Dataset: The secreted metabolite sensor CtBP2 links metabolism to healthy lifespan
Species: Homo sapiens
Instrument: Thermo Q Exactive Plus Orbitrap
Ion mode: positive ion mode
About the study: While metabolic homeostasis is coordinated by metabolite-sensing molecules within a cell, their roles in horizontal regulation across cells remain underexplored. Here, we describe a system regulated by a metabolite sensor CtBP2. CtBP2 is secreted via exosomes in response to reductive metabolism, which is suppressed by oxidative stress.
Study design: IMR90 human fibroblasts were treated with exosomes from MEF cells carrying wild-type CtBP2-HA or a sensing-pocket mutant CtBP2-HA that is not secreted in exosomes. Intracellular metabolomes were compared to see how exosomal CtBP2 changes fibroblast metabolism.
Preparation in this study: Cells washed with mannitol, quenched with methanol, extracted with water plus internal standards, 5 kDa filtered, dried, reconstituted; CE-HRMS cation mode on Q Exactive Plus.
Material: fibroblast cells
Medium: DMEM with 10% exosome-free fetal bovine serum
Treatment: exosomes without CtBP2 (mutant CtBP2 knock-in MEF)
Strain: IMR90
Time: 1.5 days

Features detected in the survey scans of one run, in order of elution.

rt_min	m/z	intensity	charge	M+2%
11.90	141.091	1.5e4	-	-
11.91	170.980	1.8e4	-	-
11.91	152.969	1.4e4	-	-
11.93	293.134	1.4e4	-	-
11.93	642.763	1.3e4	2	-
11.94	118.086	1.2e5	-	-
11.94	113.060	1.2e4	-	-
11.95	141.091	1.4e4	1	-
11.98	118.086	1.3e5	-	-
11.98	295.113	1.4e4	1	-
12.00	141.091	1.5e4	-	-
12.01	168.979	8.5e4	-	-
12.01	132.958	4.4e4	-	-
12.01	182.958	1.9e4	-	-
12.01	164.948	1.7e4	-	-
12.01	113.060	1.2e4	-	-
12.03	381.602	2.0e4	-	-
12.03	499.116	1.8e4	-	-
12.04	532.187	1.2e5	1	5
12.06	381.100	6.9e4	-	-
12.07	294.118	2.4e4	1	-
12.10	277.103	1.6e4	1	-
12.10	141.091	1.3e4	-	-
12.13	113.060	1.5e4	-	-
12.14	132.958	4.8e4	-	-
12.16	293.134	2.6e4	1	-
12.17	215.128	2.1e4	-	-
12.19	282.118	6.7e4	1	-
12.19	152.969	1.6e4	-	-
12.20	192.050	2.0e4	1	-
12.20	644.010	1.4e4	-	-
12.21	132.958	4.0e4	-	-
12.24	163.976	1.4e4	-	-
12.24	118.942	1.2e4	-	-
12.25	141.091	1.3e4	-	-
12.28	252.573	1.6e4	2	-
12.29	168.979	7.1e4	-	-
12.33	294.118	4.4e4	1	-
12.33	432.166	2.1e4	-	-
12.33	118.086	1.3e5	-	-
